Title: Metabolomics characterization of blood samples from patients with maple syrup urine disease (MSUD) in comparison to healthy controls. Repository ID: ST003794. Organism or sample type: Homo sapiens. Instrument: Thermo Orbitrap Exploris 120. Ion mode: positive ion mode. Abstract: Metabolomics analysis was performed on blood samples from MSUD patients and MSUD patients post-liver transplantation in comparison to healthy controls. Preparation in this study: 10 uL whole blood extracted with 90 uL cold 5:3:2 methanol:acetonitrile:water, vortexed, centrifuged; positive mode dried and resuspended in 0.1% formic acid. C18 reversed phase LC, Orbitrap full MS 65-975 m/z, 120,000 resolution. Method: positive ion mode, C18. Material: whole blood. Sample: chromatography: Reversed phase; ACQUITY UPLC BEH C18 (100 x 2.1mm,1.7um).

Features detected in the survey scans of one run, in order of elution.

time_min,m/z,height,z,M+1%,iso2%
7.60,165.0675,4.2e6,-,-,-
7.60,320.0670,3.2e6,-,-,-
7.60,379.9660,3.1e6,-,-,-
7.60,205.0920,2.2e6,-,-,-
7.60,91.0145,1.9e6,-,-,-
7.60,222.5197,1.6e6,-,-,-
7.61,83.0150,1.4e7,-,-,-
7.61,299.9451,1.3e7,-,-,-
7.61,181.0820,1.0e7,-,-,-
7.61,97.0012,9.2e6,-,-,-
7.61,71.0296,8.0e6,-,-,-
7.61,187.0814,6.8e6,-,-,-
7.61,209.0255,6.5e6,-,-,-
7.61,405.8937,5.9e6,-,-,-
7.61,130.0406,5.9e6,-,-,-
7.61,219.1439,5.8e6,-,-,-
7.61,249.1542,5.7e6,-,-,-
7.61,176.0892,5.4e6,-,-,-
7.61,403.8963,4.6e6,-,-,-
7.61,351.9709,4.4e6,-,-,-
7.61,186.0609,4.2e6,-,-,-
7.61,258.0486,3.9e6,-,-,-
7.61,124.0608,3.8e6,-,-,-
7.61,275.0819,3.7e6,-,-,-
7.61,422.9275,3.6e6,-,-,-
7.61,319.9774,3.4e6,-,-,-
7.61,417.9210,3.4e6,-,-,-
7.61,161.5494,3.4e6,-,-,-
7.61,75.0328,3.4e6,-,-,-
7.61,473.8690,2.7e6,-,-,-
7.61,349.2403,2.4e6,-,-,-
7.62,84.0118,1.4e7,-,-,-
7.62,102.5530,1.3e7,-,-,-
7.62,92.0530,1.2e7,-,-,-
7.62,99.0294,1.0e7,-,-,-
7.62,256.0512,9.9e6,-,-,-
7.62,84.0380,9.4e6,-,-,-
7.62,301.9422,8.7e6,1,33,36
7.62,237.0203,8.6e6,-,-,-
7.62,101.0451,7.8e6,-,-,-
7.62,269.0102,7.2e6,-,-,-
7.62,182.1025,7.0e6,-,-,-
7.62,140.5259,6.7e6,-,-,-
7.62,130.5220,6.5e6,-,-,-
7.62,318.9760,6.5e6,-,-,-
7.62,217.1156,6.3e6,-,-,-
7.62,228.0565,6.2e6,-,-,-
7.62,158.0661,6.1e6,-,-,-
7.62,157.0708,6.0e6,-,-,-
7.62,258.9187,5.7e6,-,-,-
7.62,92.5415,5.7e6,-,-,-
7.62,244.1755,5.5e6,-,-,-
7.62,300.9462,5.3e6,-,-,-
7.62,434.9539,5.1e6,-,-,-
7.62,113.0762,5.0e6,-,-,-
7.62,320.9732,4.7e6,-,-,-
7.62,416.9237,4.5e6,-,-,-
7.62,181.0306,4.2e6,-,-,-
7.62,361.9998,4.0e6,-,-,-
7.62,505.2596,3.8e6,-,-,-
7.62,112.5661,3.7e6,-,-,-
7.62,73.0285,3.3e6,-,-,-
7.62,173.1411,3.1e6,-,-,-
7.62,435.2347,3.0e6,-,-,-
7.62,175.0689,2.8e6,-,-,-
7.62,477.3025,2.7e6,-,-,-
7.62,317.9558,2.2e6,-,-,-
7.63,423.9540,1.3e7,-,-,-
7.63,91.0451,1.2e7,-,-,-
7.63,329.0048,8.7e6,-,-,-
7.63,425.9518,8.1e6,1,46,-
7.63,288.0409,7.4e6,-,-,-
7.63,311.9712,7.3e6,-,-,-
7.63,200.9729,7.2e6,-,-,-
7.63,415.9228,6.9e6,-,-,-
7.63,442.9850,6.6e6,-,-,-
7.63,310.9748,6.2e6,-,-,-
7.63,89.5453,6.0e6,-,-,-
7.63,92.0432,5.6e6,-,-,-
7.63,95.5427,5.2e6,-,-,-
7.63,444.9832,4.9e6,-,-,-
7.63,151.5358,4.7e6,-,-,-
7.63,337.9687,4.6e6,-,-,-
7.63,331.0022,4.3e6,-,-,-
7.63,330.0060,4.3e6,-,-,-
7.63,193.0624,4.1e6,-,-,-
7.63,377.1928,3.9e6,-,-,-
7.63,240.9527,3.6e6,-,-,-
7.63,92.5535,3.4e6,-,-,-
7.63,443.9864,3.3e6,-,-,-
7.63,184.0818,3.1e6,-,-,-
7.63,488.8772,2.9e6,-,-,-
7.63,387.9972,2.7e6,-,-,-
7.63,106.0381,2.6e6,-,-,-
7.63,220.9809,2.5e6,-,-,-
7.63,239.0174,2.4e6,-,-,-
7.63,219.9842,2.3e6,-,-,-
7.63,387.9280,2.3e6,-,-,-
7.63,131.5207,2.1e6,-,-,-
7.63,221.1595,9.0e6,-,-,-
7.63,413.9252,8.6e6,-,-,-
7.63,179.0538,7.7e6,-,-,-
7.63,424.9551,7.5e6,-,-,-
7.63,218.9834,7.4e6,-,-,-
7.63,207.1075,7.4e6,-,-,-
7.63,119.0554,7.1e6,-,-,-
7.63,414.9263,6.2e6,-,-,-
7.63,432.9564,6.0e6,-,-,-
7.63,166.0643,5.4e6,-,-,-
7.63,163.0997,4.8e6,-,-,-
7.63,360.0023,4.3e6,-,-,-
7.63,200.0616,3.8e6,-,-,-
7.63,177.0970,3.7e6,-,-,-
7.63,356.9996,3.4e6,-,-,-
7.63,105.0613,3.2e6,-,-,-
7.63,124.0374,3.2e6,-,-,-
7.63,486.8785,3.2e6,-,-,-
7.63,382.9280,2.9e6,-,-,-
7.63,282.9998,2.8e6,-,-,-
7.63,111.5583,2.6e6,-,-,-
7.63,213.0960,2.5e6,-,-,-
7.63,102.1301,1.6e6,-,-,-
7.64,142.0534,1.0e7,-,-,-
7.64,184.0985,9.5e6,-,-,-
7.64,160.5507,9.1e6,-,-,-
7.64,141.0562,8.3e6,-,-,-
7.64,114.5585,6.5e6,-,-,-
7.64,231.1250,6.4e6,-,-,-
7.64,268.9475,5.0e6,-,-,-
7.64,395.9593,4.5e6,-,-,-
7.64,162.1028,4.3e6,-,-,-
7.64,100.0504,3.9e6,-,-,-
7.64,524.2908,3.5e6,-,-,-
7.64,141.0589,3.3e6,-,-,-
7.64,148.0508,3.0e6,-,-,-
7.64,392.2821,2.7e6,-,-,-
7.64,113.1075,2.4e6,-,-,-
7.64,396.9603,2.1e6,-,-,-
7.65,151.0013,7.9e6,-,-,-
7.65,139.0281,7.6e6,-,-,-
7.65,179.1126,6.1e6,-,-,-
7.65,117.0398,5.7e6,-,-,-
7.65,143.0484,4.3e6,-,-,-
7.65,424.9247,3.4e6,-,-,-
7.66,95.0475,1.3e7,-,-,-
7.66,102.0341,7.4e6,-,-,-
7.66,251.0013,4.7e6,-,-,-
7.66,115.0116,4.2e6,-,-,-
7.66,194.6530,4.0e6,-,-,-
7.66,89.1158,2.2e6,-,-,-
7.66,400.2819,2.2e6,-,-,-
7.66,169.0261,2.0e6,-,-,-
7.66,191.1009,2.0e6,-,-,-
7.66,204.0623,1.9e6,-,-,-
7.66,139.9878,9.6e6,-,-,-
7.66,348.2377,6.4e6,-,-,-
7.66,99.5125,5.6e6,-,-,-
7.66,186.9808,5.3e6,-,-,-
7.66,90.5073,3.7e6,-,-,-
7.66,111.0606,3.5e6,-,-,-
7.66,291.0073,3.3e6,-,-,-
7.66,176.9528,3.0e6,-,-,-
7.66,169.0509,1.4e6,-,-,-
7.67,184.9853,9.9e6,-,-,-
7.67,112.0182,9.1e6,-,-,-
7.67,94.0492,7.2e6,-,-,-
7.67,174.9567,5.4e6,-,-,-
7.67,141.9833,4.6e6,-,-,-
7.67,140.9956,3.7e6,-,-,-
7.67,239.9663,3.0e6,-,-,-
7.67,310.3098,2.5e6,-,-,-
7.67,395.8649,2.5e6,-,-,-
7.67,247.9557,2.3e6,-,-,-
7.67,281.2663,1.8e6,-,-,-
7.67,176.0321,1.8e6,-,-,-
7.67,234.9884,1.7e6,-,-,-
7.68,414.3052,3.8e6,-,-,-
7.68,139.0178,3.5e6,-,-,-
7.68,145.0171,2.8e6,-,-,-
7.68,158.0487,2.8e6,-,-,-
7.68,181.0650,2.6e6,-,-,-
7.68,300.0236,2.6e6,-,-,-
7.68,284.2941,2.1e6,-,-,-
7.68,415.2106,2.0e6,-,-,-
7.68,293.0044,1.9e6,-,-,-
7.68,154.0048,1.7e6,-,-,-
7.68,208.9546,1.7e6,-,-,-
7.68,278.0194,1.3e6,-,-,-
7.69,125.5299,2.7e6,-,-,-
7.69,239.1254,2.4e6,-,-,-
7.69,140.0380,2.2e6,-,-,-
7.69,280.9925,1.4e6,-,-,-
7.69,160.0176,1.3e6,-,-,-
7.70,265.9856,1.4e7,-,-,-
7.70,283.2819,8.0e6,-,-,-
7.70,147.5159,2.6e6,-,-,-
7.70,271.9765,2.4e6,-,-,-
7.70,197.0787,1.6e6,-,-,-
7.70,246.0225,1.4e6,-,-,-
7.70,186.0436,9.3e6,-,-,-
7.70,99.5315,2.9e6,-,-,-
7.70,356.2634,1.8e6,-,-,-
7.70,286.0180,1.6e6,-,-,-
7.71,104.0620,1.2e7,-,-,-
7.71,97.9917,3.8e6,-,-,-
7.71,111.5582,2.2e6,-,-,-
7.71,270.9638,2.0e6,-,-,-
7.71,117.0225,1.6e6,-,-,-
7.72,102.0342,1.3e7,-,-,-
7.72,111.0393,3.5e6,-,-,-
7.72,289.9947,2.1e6,-,-,-
7.72,164.0318,1.6e6,-,-,-
7.72,252.0024,1.2e6,-,-,-
7.73,94.0294,3.7e6,-,-,-
7.73,84.0959,2.1e6,-,-,-
7.73,287.0137,2.0e6,-,-,-
7.73,163.0351,1.3e6,-,-,-
7.73,89.1158,1.1e6,-,-,-
7.73,112.9786,1.0e6,-,-,-
7.73,170.0264,1.4e6,-,-,-
7.73,267.0192,1.4e6,-,-,-
7.73,220.9808,1.3e6,-,-,-
7.73,257.2664,1.2e6,-,-,-
7.73,123.0156,8.5e5,-,-,-
7.74,111.5496,3.2e6,-,-,-
7.74,151.0418,3.1e6,-,-,-
7.74,273.9737,1.1e6,-,-,-
7.75,193.0630,1.3e6,-,-,-
7.75,108.0809,1.2e6,-,-,-
7.75,239.0166,1.1e6,-,-,-
7.76,205.0744,1.4e6,-,-,-
7.76,112.0684,1.1e6,-,-,-
7.76,179.0486,8.6e5,-,-,-
7.76,191.1009,7.9e5,-,-,-
7.76,213.0959,7.8e5,-,-,-
7.76,94.0419,2.9e6,-,-,-
7.76,121.1249,9.6e5,-,-,-
7.76,151.0199,8.9e5,-,-,-
7.76,234.9684,8.2e5,-,-,-
7.77,102.0917,1.1e7,-,-,-
7.77,94.0527,1.4e6,-,-,-
7.77,74.5341,1.1e6,-,-,-
7.78,104.0616,5.2e6,-,-,-
7.78,144.0754,9.3e5,-,-,-
7.78,169.0260,8.9e5,-,-,-
7.78,182.1464,8.4e5,-,-,-
7.79,104.0626,4.5e6,-,-,-
7.79,170.0574,1.6e6,-,-,-
7.80,254.2474,9.2e5,-,-,-
7.80,125.5299,1.7e6,-,-,-
7.81,215.9930,1.1e6,-,-,-
7.81,137.0658,1.0e6,-,-,-
7.82,94.0642,1.5e6,-,-,-
7.83,82.5517,1.6e6,-,-,-
7.83,94.0652,1.3e6,-,-,-
7.87,190.1009,9.7e5,-,-,-
7.88,114.0915,9.4e6,-,-,-
7.89,83.5406,1.2e6,-,-,-
7.92,114.0915,9.4e6,-,-,-
7.92,95.0475,2.1e6,-,-,-
7.93,151.0013,1.1e6,-,-,-
7.93,151.0286,1.1e6,-,-,-
7.94,102.0917,1.2e7,-,-,-
7.94,103.1120,8.0e6,-,-,-
7.98,114.0735,7.9e6,-,-,-
7.98,83.0860,5.3e6,-,-,-
